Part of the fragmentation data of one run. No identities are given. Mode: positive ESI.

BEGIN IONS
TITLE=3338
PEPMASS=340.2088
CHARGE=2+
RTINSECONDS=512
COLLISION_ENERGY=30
89.0596 100
133.0857 55
73.0287 26
177.1118 20
80.0546 18
102.0675 12
87.0440 8
58.0419 7
155.0988 7
124.0806 5
68.2895 5
137.0595 4
221.1372 4
199.1250 4
130.0863 4
107.0701 4
59.0496 3
146.0930 3
END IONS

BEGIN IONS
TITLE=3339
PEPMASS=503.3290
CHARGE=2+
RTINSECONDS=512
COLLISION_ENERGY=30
89.0596 100
133.0857 61
87.0440 32
177.1122 21
960.5907 19
103.0387 15
494.8182 12
943.5641 9
961.5944 8
221.1385 8
73.0288 8
131.0699 6
472.2869 5
243.1506 5
944.5651 5
90.0628 4
495.3139 4
503.3270 4
END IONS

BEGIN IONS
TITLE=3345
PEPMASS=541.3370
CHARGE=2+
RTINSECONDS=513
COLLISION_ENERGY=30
87.0440 100
89.0596 66
133.0857 43
177.1119 16
523.8192 11
131.0697 9
228.6443 9
221.1388 9
250.6566 7
514.8157 6
175.0963 6
113.0596 6
102.0674 5
272.6700 5
219.1225 5
229.6515 5
541.3378 4
80.0547 4
END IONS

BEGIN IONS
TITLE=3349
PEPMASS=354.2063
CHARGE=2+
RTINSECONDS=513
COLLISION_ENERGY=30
89.0596 100
73.0287 92
133.0857 54
102.0673 27
68.3435 24
177.1115 22
59.0497 18
80.0547 17
124.0806 17
87.0440 14
97.4248 14
58.0417 12
146.0932 12
155.0991 11
117.0545 11
90.0629 6
168.1068 6
131.0704 6
END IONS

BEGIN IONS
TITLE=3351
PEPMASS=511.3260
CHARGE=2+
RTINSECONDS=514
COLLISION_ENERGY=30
89.0596 100
133.0856 61
177.1118 21
87.0439 19
480.7996 16
472.2862 13
73.0287 13
221.1382 12
80.0546 12
102.0672 9
481.3029 8
243.1512 8
472.7877 7
229.6511 6
199.1249 6
502.8123 6
124.0803 6
265.1646 5
END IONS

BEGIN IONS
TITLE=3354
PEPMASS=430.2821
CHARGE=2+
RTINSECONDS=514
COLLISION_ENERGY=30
237.0753 100
89.0596 60
193.0491 41
133.0855 33
73.0287 15
221.1380 14
177.1117 14
87.0440 12
243.1504 11
102.0673 11
199.1248 8
413.2534 8
80.0545 8
384.2332 7
149.0231 7
155.0986 5
229.6511 5
124.0803 4
END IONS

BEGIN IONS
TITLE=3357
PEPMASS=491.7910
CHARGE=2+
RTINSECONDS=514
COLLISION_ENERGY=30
89.0596 100
133.0856 53
483.2774 25
177.1118 22
745.4177 20
237.0760 20
789.4440 16
701.3955 15
232.1286 14
210.1158 14
87.0440 12
166.0898 12
188.1034 12
657.3654 11
254.1414 10
90.0628 10
833.4705 9
483.7814 8
END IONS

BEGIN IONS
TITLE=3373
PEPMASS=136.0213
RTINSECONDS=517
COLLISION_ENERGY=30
136.0213 100
68.5462 89
97.4273 31
97.4213 30
118.9285 15
62.5684 14
121.2656 14
65.9192 14
END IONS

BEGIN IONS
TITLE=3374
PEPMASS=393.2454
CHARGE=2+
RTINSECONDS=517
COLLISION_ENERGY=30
73.0287 100
89.0596 81
133.0855 47
362.2215 40
177.1118 19
150.0264 14
221.1377 14
362.7221 13
149.0231 13
68.3066 12
370.7357 11
87.0438 10
151.0283 7
80.0545 7
71.0857 7
371.2314 6
199.1246 6
90.0628 5
END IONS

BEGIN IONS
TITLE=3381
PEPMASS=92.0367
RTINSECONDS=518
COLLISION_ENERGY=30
52.0187 100
66.6241 60
68.5080 55
60.6135 52
50.8818 48
END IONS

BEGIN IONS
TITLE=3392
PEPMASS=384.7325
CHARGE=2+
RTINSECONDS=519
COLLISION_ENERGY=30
73.0287 100
89.0596 94
133.0857 52
177.1120 25
362.2218 14
87.0439 13
221.1381 12
199.1250 10
80.0545 9
362.7253 7
102.0673 7
101.0596 6
243.1504 5
155.0986 5
117.0541 5
205.1068 4
124.0808 4
97.4217 3
END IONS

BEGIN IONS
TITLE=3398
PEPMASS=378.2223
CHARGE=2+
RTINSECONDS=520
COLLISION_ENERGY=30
73.0287 100
89.0596 60
133.0857 31
103.0390 26
347.1986 25
87.0439 24
68.2560 18
59.0496 12
117.0544 11
177.1118 10
103.0751 9
131.0701 8
355.7124 6
369.7105 6
97.4271 5
228.1282 5
97.4206 4
347.7000 4
END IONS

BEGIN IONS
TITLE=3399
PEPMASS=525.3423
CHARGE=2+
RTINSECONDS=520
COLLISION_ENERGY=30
89.0596 100
133.0857 62
87.0440 30
1004.6211 22
177.1118 20
516.8295 15
103.0388 13
1005.6172 10
987.5917 9
525.3461 8
73.0288 7
221.1382 7
131.0701 7
517.3297 5
508.2722 5
494.2981 4
90.0630 4
353.1764 3
END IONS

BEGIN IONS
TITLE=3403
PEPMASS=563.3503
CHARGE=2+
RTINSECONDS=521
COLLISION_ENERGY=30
87.0440 100
89.0596 79
133.0857 55
177.1119 19
131.0704 10
563.3549 10
250.6574 10
229.6518 9
545.8287 9
536.8286 9
228.6434 7
97.4252 7
272.6700 6
113.0594 6
102.0673 6
221.1383 6
546.3393 5
80.0547 5
END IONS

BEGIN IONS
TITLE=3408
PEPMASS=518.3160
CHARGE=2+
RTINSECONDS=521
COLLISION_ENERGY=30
89.0596 100
103.0387 65
133.0856 59
87.0439 53
177.1116 20
500.7980 18
221.1379 15
147.0649 12
501.2974 12
73.0287 12
131.0699 11
492.2843 11
80.0546 9
243.1512 9
509.8019 9
229.6512 8
199.1248 8
251.6638 7
END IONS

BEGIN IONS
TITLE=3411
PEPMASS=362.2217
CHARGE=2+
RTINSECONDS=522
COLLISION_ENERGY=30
89.0596 100
133.0856 52
73.0287 28
177.1117 20
80.0546 14
87.0440 9
102.0672 9
124.0804 8
199.1251 7
58.0418 6
155.0989 6
221.1379 6
107.0700 3
59.0496 3
164.1040 3
130.0861 3
73.0651 3
146.0937 3
END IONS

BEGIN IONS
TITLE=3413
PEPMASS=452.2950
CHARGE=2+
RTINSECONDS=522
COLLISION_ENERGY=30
89.0596 100
133.0856 60
177.1116 27
73.0287 26
221.1380 24
80.0546 22
102.0672 19
87.0440 18
68.2798 12
243.1512 11
124.0806 10
199.1248 10
435.2686 8
229.6514 8
443.7820 8
406.2480 7
406.7484 7
265.1631 7
END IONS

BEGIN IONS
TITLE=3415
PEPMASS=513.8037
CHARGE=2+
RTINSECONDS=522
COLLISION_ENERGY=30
89.0596 100
133.0856 54
505.2896 25
177.1120 19
87.0440 17
833.4716 16
210.1160 15
745.4183 14
789.4464 13
701.3870 13
877.5001 12
188.1025 12
232.1288 10
90.0629 10
504.8178 10
495.2937 9
73.0286 9
99.5597 7
END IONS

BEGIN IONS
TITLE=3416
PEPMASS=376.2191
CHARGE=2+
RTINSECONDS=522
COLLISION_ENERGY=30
89.0595 100
73.0287 76
133.0855 57
177.1116 25
80.0545 23
102.0672 20
87.0441 13
199.1248 12
58.0418 10
124.0806 10
221.1382 9
155.0989 7
146.0932 6
117.0542 5
168.1067 5
59.0495 5
107.0704 4
164.1040 4
END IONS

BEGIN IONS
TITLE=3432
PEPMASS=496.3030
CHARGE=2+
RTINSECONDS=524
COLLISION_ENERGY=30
89.0596 100
103.0388 79
133.0857 58
87.0440 35
177.1117 24
73.0288 13
487.7921 13
102.0674 10
221.1381 9
80.0546 9
131.0703 8
147.0649 8
479.2747 8
488.2940 8
236.6407 6
103.0752 6
496.2976 6
199.1251 6
END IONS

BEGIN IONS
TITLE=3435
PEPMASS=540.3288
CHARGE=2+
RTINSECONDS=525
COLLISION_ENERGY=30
89.0596 100
103.0387 70
133.0856 63
87.0440 51
177.1118 23
147.0650 14
531.8155 11
131.0703 11
221.1383 10
251.6644 10
229.6511 10
522.8112 10
191.0906 8
523.3085 7
273.6765 7
540.3270 7
243.1513 6
102.0670 6
END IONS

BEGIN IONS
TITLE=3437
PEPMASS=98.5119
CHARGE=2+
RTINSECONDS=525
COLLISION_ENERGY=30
81.0700 100
68.5251 35
79.0544 27
55.0548 16
57.9352 16
70.0653 14
72.9374 12
113.9634 11
87.0039 9
116.9939 8
131.9740 8
90.9478 8
73.3816 7
54.0656 6
134.9256 6
109.5167 6
79.1200 6
END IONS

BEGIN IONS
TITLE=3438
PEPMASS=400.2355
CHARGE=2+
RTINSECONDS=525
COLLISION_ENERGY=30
73.0287 100
89.0596 55
87.0440 38
103.0387 35
133.0856 28
382.7170 27
59.0497 17
360.2065 17
103.0751 14
177.1114 12
68.2936 12
131.0701 10
383.2210 9
221.1381 8
129.0543 7
369.2142 7
147.0651 7
360.7079 7
END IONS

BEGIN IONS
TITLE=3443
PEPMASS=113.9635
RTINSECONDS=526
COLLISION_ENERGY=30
68.2693 100
97.4230 49
55.1803 15
84.4045 15
102.9341 15
90.7286 15
53.9733 14
END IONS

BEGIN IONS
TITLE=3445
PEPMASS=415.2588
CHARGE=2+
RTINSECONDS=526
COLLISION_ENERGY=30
73.0288 100
89.0596 90
133.0856 56
384.2343 25
177.1118 15
221.1380 14
384.7384 13
87.0442 11
80.0547 8
243.1512 8
199.1248 8
68.2949 7
392.7480 7
102.0674 7
393.2503 6
97.4229 5
155.0988 5
117.0545 5
END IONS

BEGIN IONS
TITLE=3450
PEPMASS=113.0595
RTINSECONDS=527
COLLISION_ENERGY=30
69.0475 100
97.4239 50
77.2716 34
90.8654 32
52.8198 30
71.8329 29
100.2779 28
87.3402 27
END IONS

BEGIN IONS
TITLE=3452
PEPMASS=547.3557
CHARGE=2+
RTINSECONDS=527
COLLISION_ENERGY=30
89.0597 100
133.0857 63
87.0441 33
177.1119 18
103.0388 15
1048.6450 14
538.8438 12
221.1386 10
1031.6176 7
101.0597 6
547.3508 6
1049.6420 6
80.0545 5
175.0964 5
97.4225 5
131.0700 5
102.0675 4
199.1249 4
END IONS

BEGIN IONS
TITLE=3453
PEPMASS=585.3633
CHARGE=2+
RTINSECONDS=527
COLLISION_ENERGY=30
87.0440 100
89.0596 70
133.0858 45
177.1117 14
131.0700 11
585.3627 11
567.8449 9
250.6570 9
558.8392 8
228.6449 8
568.3543 7
221.1378 7
113.0596 6
102.0676 5
559.3388 5
117.0908 4
273.6769 4
229.6514 4
END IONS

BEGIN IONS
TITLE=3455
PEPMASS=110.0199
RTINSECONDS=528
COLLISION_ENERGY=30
70.3535 100
57.0138 65
51.7897 56
70.1507 56
103.6067 54
59.1632 52
58.4352 49
END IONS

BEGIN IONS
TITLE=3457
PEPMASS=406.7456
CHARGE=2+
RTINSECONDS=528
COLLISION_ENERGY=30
73.0287 100
89.0596 95
133.0856 48
177.1116 20
221.1377 12
384.2344 9
87.0440 9
80.0546 8
199.1249 8
102.0672 7
68.2663 7
97.4250 7
155.0988 5
124.0804 5
73.0651 5
205.1066 4
243.1511 4
384.7365 4
END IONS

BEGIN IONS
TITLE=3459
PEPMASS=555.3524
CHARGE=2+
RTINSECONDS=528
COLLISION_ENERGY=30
89.0596 100
133.0856 68
177.1118 23
87.0440 22
524.8274 17
221.1382 15
102.0673 10
516.3138 10
80.0545 10
229.6515 10
546.8395 8
251.6646 8
199.1252 8
243.1503 7
124.0805 6
525.3253 5
273.6769 5
265.1631 5
END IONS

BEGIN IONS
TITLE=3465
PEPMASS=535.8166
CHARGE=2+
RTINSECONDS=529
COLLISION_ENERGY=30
89.0596 100
133.0856 63
177.1119 25
527.3028 21
789.4455 18
833.4690 17
877.4977 15
87.0440 14
232.1294 14
210.1158 14
237.0758 13
745.4174 13
90.0629 11
188.1026 11
921.5217 10
535.8207 10
701.3885 10
254.1435 10
END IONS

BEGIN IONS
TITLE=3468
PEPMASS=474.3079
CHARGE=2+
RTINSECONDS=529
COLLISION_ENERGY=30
237.0755 100
193.0493 83
89.0596 80
133.0856 43
177.1119 18
73.0287 17
221.1382 15
87.0439 14
149.0232 13
80.0547 11
102.0674 11
199.1250 8
124.0809 7
243.1521 6
428.2603 6
465.7961 6
229.6517 6
457.2813 5
END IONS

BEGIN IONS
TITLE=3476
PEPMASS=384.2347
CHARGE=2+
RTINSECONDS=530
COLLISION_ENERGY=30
89.0596 100
133.0857 51
73.0288 31
177.1119 27
80.0546 15
87.0440 15
59.0497 11
102.0673 10
199.1248 10
221.1382 9
155.0991 8
68.2481 8
124.0806 7
117.0543 5
97.4260 5
58.0419 5
90.0628 4
107.0700 3
END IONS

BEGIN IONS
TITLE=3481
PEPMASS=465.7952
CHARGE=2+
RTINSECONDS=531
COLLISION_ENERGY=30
89.0596 100
133.0858 60
410.2278 40
177.1116 26
73.0286 23
221.1378 20
97.4219 20
180.1017 20
87.0440 18
102.0673 16
199.1250 14
243.1516 14
303.1696 10
80.0545 10
97.4287 10
162.0907 10
110.0710 9
86.0599 8
END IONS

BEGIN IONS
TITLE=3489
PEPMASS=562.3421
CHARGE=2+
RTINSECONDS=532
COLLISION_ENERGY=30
89.0596 100
133.0855 71
103.0387 66
87.0440 57
177.1113 26
221.1379 17
562.3454 14
147.0651 13
553.8337 13
544.8258 12
131.0700 10
191.0908 9
229.6511 9
80.0545 8
124.0802 8
251.6642 8
207.6384 7
273.6777 7
END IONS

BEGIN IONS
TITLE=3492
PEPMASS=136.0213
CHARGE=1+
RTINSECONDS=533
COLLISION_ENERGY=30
136.0215 100
69.1265 41
97.4253 31
107.2790 15
76.5740 14
END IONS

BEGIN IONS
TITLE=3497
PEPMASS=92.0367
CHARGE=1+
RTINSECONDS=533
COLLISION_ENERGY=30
52.0187 100
89.0020 62
END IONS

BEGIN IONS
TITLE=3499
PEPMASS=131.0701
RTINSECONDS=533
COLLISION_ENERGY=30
97.4232 100
68.4614 94
68.4656 92
69.7239 35
73.9823 33
65.2351 32
84.1649 29
127.0405 28
END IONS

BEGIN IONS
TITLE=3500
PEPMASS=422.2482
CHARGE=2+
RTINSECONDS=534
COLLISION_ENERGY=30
73.0287 100
89.0596 59
87.0439 44
133.0856 34
103.0387 34
404.7307 18
59.0495 17
68.2701 14
177.1115 14
103.0750 13
131.0698 9
382.2186 8
97.4221 8
147.0652 7
117.0544 6
109.0571 5
221.1374 5
405.2313 5
END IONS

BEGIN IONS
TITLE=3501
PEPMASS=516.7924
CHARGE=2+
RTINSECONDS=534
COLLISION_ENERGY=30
89.0596 100
103.0387 66
133.0857 62
87.0440 35
177.1118 27
462.2667 19
73.0286 15
221.1381 12
199.1246 10
126.0216 9
463.2712 8
80.0547 8
131.0695 8
147.0646 7
235.1163 6
103.0749 6
337.2514 6
102.0673 5
END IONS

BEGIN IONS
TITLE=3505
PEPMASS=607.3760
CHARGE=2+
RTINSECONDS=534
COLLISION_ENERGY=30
87.0440 100
89.0597 79
133.0858 51
177.1119 24
359.1601 13
131.0704 13
589.8569 12
580.8535 10
228.6444 10
97.4229 9
221.1383 9
251.6633 8
113.0596 8
272.6698 7
265.1645 6
581.3491 6
175.0959 5
102.0677 5
END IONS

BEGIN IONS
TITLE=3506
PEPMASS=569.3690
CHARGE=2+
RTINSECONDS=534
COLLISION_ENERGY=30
89.0596 100
133.0857 65
87.0440 27
177.1118 21
1092.6758 15
569.3698 13
103.0388 12
560.8582 11
221.1385 10
561.3533 6
131.0700 6
97.4234 5
1093.6636 5
199.1250 4
1075.6340 4
175.0960 4
117.0910 3
80.0545 3
END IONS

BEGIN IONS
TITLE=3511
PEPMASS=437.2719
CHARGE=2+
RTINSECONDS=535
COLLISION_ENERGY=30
73.0287 100
89.0596 89
133.0856 58
406.2476 21
177.1122 16
221.1377 16
414.7584 12
87.0440 10
80.0544 10
68.1955 8
102.0674 8
415.2624 7
199.1247 6
406.7497 6
243.1514 6
68.1916 4
205.1064 4
117.0544 4
END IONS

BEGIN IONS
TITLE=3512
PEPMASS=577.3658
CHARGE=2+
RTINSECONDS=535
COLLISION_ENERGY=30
89.0596 100
133.0856 67
177.1118 25
87.0440 21
546.8405 16
221.1379 13
568.8535 9
243.1508 8
547.3410 8
80.0546 7
229.6517 7
102.0673 7
97.4235 7
207.6378 6
251.6642 6
199.1252 6
538.3254 6
273.6774 5
END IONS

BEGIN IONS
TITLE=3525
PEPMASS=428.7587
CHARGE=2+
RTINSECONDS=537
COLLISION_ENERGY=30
73.0288 100
89.0596 90
133.0857 50
177.1119 25
87.0440 14
221.1382 12
80.0546 9
199.1247 9
102.0674 7
406.2471 6
101.0597 5
243.1505 5
205.1066 5
124.0803 4
406.7496 4
73.0650 4
131.0699 4
155.0985 4
END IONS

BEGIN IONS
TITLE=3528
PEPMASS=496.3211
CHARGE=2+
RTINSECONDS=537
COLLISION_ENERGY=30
89.0595 100
133.0856 57
73.0287 26
177.1117 23
221.1385 20
87.0439 19
243.1508 15
199.1247 14
251.6648 14
102.0673 13
229.6509 12
207.6385 11
80.0546 10
184.0728 10
487.8075 9
273.6766 7
450.2735 7
124.0803 7
END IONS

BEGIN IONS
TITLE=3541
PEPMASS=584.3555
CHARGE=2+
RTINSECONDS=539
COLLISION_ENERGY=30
89.0595 100
103.0387 65
133.0856 59
87.0440 47
177.1120 21
584.3547 17
566.8361 17
221.1380 15
229.6515 11
147.0654 10
251.6646 10
131.0700 10
567.3346 8
575.8412 8
191.0911 8
97.4263 8
102.0673 8
175.0961 7
END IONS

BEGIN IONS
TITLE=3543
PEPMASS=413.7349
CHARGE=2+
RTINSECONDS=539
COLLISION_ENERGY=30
73.0287 100
89.0596 77
133.0856 46
87.0439 40
103.0387 28
177.1114 17
59.0497 15
221.1378 9
131.0700 8
199.1244 7
117.0543 7
102.0672 6
117.0906 5
80.0547 4
103.0750 4
391.2252 4
397.2444 4
73.0651 4
END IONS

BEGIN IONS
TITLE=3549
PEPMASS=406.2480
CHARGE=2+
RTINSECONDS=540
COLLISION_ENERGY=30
89.0596 100
133.0857 52
177.1120 30
73.0288 25
102.0674 12
80.0546 12
221.1383 12
87.0441 10
155.0986 9
199.1250 8
124.0804 7
58.0419 6
146.0932 4
107.0700 4
283.1745 3
164.1046 3
59.0496 3
134.0892 3
END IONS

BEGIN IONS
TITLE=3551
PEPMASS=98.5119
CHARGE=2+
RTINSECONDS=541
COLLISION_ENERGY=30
81.0700 100
68.2364 50
79.0545 32
87.0039 18
72.9376 16
55.0547 14
90.9476 13
57.9354 12
113.9637 10
71.0496 8
57.0340 8
53.0390 8
90.0851 8
146.6490 7
107.7815 7
78.8081 7
62.3689 7
69.0342 7
END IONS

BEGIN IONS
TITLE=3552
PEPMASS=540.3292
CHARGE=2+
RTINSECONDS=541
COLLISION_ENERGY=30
89.0596 100
103.0388 81
133.0857 63
87.0441 49
177.1118 23
531.8157 14
97.4263 12
221.1381 12
540.3290 10
131.0698 10
80.0545 8
103.0752 8
243.1507 7
229.6519 7
124.0802 7
235.1177 7
102.0673 6
532.3126 6
END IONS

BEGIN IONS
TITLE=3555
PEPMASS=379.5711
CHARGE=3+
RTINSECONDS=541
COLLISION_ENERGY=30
89.0596 100
133.0857 72
177.1120 34
80.0546 21
199.1250 16
102.0673 16
87.0441 15
221.1380 11
124.0806 10
155.0988 10
283.1748 5
90.0630 5
134.0890 5
243.1518 4
131.0701 4
547.3313 4
146.0939 3
175.0965 3
END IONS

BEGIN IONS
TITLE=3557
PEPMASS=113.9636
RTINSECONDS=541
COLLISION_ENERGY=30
97.4244 100
68.2025 92
68.1985 56
86.8888 19
52.7811 19
58.3768 19
78.8287 19
51.3394 18
END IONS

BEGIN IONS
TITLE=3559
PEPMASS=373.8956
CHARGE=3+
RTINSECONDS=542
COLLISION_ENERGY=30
89.0596 100
133.0857 73
177.1118 28
80.0546 26
102.0675 21
124.0805 15
87.0440 13
155.0987 11
221.1384 8
199.1249 7
164.1038 7
146.0935 6
283.1741 5
97.4269 4
122.5806 4
111.0727 3
144.5939 3
134.0888 3
END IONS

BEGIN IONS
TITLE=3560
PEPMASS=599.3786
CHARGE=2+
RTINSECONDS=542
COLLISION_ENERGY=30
89.0596 100
133.0857 72
177.1119 25
87.0440 22
221.1381 14
568.8540 14
590.8666 13
102.0673 10
251.6653 8
599.3817 8
124.0805 7
229.6522 7
243.1515 6
131.0700 5
569.3517 5
560.3408 5
273.6776 5
199.1245 5
END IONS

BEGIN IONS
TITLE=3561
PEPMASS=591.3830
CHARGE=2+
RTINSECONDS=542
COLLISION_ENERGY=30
89.0596 100
133.0857 67
177.1119 27
87.0440 26
591.3884 18
582.8702 16
1136.7002 15
221.1385 9
1137.7013 8
103.0388 6
131.0701 6
583.3735 5
243.1512 5
199.1243 5
1119.6699 4
175.0961 4
102.0677 4
134.0892 4
END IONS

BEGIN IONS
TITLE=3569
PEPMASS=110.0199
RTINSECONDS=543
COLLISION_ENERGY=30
68.1931 100
97.4263 50
105.9732 13
102.6234 13
105.9445 13
93.2938 12
56.2780 12
END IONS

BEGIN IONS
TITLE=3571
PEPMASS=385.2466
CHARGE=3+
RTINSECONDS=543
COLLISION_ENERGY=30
89.0596 100
133.0857 80
177.1121 46
221.1380 24
87.0441 22
97.4263 17
102.0672 15
199.1251 14
80.0547 11
146.0939 10
155.0995 8
1068.9659 8
131.0703 7
130.0858 7
97.0643 6
103.0387 6
912.5857 6
144.0072 6
END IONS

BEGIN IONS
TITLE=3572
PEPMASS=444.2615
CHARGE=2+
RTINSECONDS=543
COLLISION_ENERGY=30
73.0288 100
89.0596 71
87.0440 42
133.0857 37
103.0388 34
103.0752 20
426.7432 19
177.1120 14
131.0699 10
404.2327 10
221.1382 9
427.2436 8
68.6045 7
444.2585 7
109.0570 7
117.0544 6
413.2408 6
147.0647 6
END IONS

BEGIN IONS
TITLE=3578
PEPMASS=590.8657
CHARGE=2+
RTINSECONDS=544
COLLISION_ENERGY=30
89.0596 100
133.0857 69
177.1119 25
87.0440 22
221.1384 16
199.1251 10
243.1513 8
102.0675 7
229.6517 6
131.0701 6
103.0388 6
117.0908 5
207.6382 4
251.6637 4
124.0804 3
283.1758 3
155.0987 3
90.0630 3
END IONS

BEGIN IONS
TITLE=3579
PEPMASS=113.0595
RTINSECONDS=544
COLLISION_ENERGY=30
68.2191 100
51.9553 89
68.1355 86
55.4683 83
59.5289 81
END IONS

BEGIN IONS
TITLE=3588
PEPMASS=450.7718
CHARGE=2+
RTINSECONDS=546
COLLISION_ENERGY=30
73.0287 100
89.0596 85
133.0856 53
177.1117 22
180.1015 17
221.1380 15
303.1700 12
87.0440 11
199.1245 10
102.0672 8
80.0545 7
68.2093 7
205.1062 5
243.1511 5
97.4254 5
428.2598 4
212.0733 4
117.0543 4
END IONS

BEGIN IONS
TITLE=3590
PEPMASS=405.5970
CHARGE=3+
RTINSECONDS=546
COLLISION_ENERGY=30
89.0596 100
133.0856 83
177.1118 44
221.1380 30
199.1250 25
87.0440 18
102.0673 15
243.1517 15
155.0987 15
265.1640 8
124.0807 8
503.3054 8
388.5730 7
394.2461 7
229.6514 7
221.6403 7
394.5824 6
283.1733 5
END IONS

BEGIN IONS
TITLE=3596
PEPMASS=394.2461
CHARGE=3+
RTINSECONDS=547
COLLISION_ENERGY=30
89.0596 100
133.0856 83
177.1118 40
102.0672 22
221.1381 20
87.0440 17
155.0987 13
124.0803 13
199.1248 13
146.0936 8
283.1751 6
243.1523 6
327.1993 4
164.1039 4
90.0626 4
134.0886 4
265.1634 4
168.1066 4
END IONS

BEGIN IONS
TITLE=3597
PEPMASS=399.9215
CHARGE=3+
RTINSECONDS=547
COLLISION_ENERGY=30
89.0596 100
133.0856 75
177.1118 41
221.1382 23
87.0441 16
102.0674 15
199.1248 15
155.0988 12
243.1509 10
124.0804 10
129.0545 6
147.0654 6
265.1637 6
255.1961 5
283.1751 5
146.0935 5
131.0700 5
221.6396 5
END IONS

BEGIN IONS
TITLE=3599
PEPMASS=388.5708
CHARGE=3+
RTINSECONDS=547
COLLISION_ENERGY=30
89.0596 100
133.0856 81
177.1118 33
102.0672 23
87.0440 14
155.0988 13
124.0805 13
221.1378 11
199.1255 7
283.1745 6
146.0936 6
131.0703 4
134.0887 4
90.0629 3
168.1065 3
239.1480 3
164.1040 3
144.5936 3
END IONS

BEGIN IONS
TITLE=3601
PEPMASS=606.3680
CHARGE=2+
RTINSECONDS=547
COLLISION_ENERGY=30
89.0596 100
133.0856 68
103.0387 67
87.0439 51
177.1118 26
606.3683 23
588.8504 22
221.1381 15
147.0648 13
597.8557 11
131.0698 11
251.6640 10
229.6517 10
589.3500 9
191.0909 8
273.6773 8
199.1246 7
580.3371 6
END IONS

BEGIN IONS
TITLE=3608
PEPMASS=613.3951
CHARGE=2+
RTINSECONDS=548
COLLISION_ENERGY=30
89.0596 100
133.0857 67
87.0440 31
177.1119 25
613.3970 18
604.8823 12
221.1380 10
1180.7257 10
103.0388 7
199.1252 5
131.0701 5
86.0601 4
102.0673 4
243.1508 4
113.0592 4
117.0906 4
605.3835 4
1181.7173 3
END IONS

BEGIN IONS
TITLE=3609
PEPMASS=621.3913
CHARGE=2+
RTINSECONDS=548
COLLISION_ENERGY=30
89.0596 100
133.0857 77
177.1119 30
87.0440 24
612.8803 16
221.1381 15
590.8669 13
229.6518 12
621.3973 11
251.6643 8
102.0674 7
199.1248 7
273.6773 7
243.1518 6
591.3682 5
604.3678 5
207.6386 5
131.0704 5
END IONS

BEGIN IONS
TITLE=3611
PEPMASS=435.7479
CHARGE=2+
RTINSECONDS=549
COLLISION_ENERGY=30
73.0288 100
89.0596 87
133.0857 47
87.0440 29
103.0387 28
177.1122 19
221.1377 11
199.1248 10
117.0544 9
131.0697 7
243.1517 6
103.0750 6
80.0550 5
124.0799 4
73.0652 4
149.0232 4
74.0324 4
109.0571 4
END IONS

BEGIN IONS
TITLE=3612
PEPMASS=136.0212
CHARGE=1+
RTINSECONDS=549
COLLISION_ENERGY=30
136.0213 100
97.4218 93
97.4287 40
97.3218 18
80.5989 14
END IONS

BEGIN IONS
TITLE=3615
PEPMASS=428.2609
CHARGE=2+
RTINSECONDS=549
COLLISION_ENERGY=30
89.0596 100
133.0856 53
73.0287 27
177.1118 27
87.0440 23
80.0546 15
102.0674 12
221.1382 12
199.1252 9
155.0988 7
124.0808 5
131.0699 4
103.0389 4
146.0936 3
283.1750 3
134.0892 3
90.0629 3
73.0652 3
END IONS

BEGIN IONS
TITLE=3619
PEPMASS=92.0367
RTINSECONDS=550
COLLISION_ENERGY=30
89.0022 100
52.0187 80
80.9574 67
END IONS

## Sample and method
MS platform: Thermo Scientific Q Exactive Plus
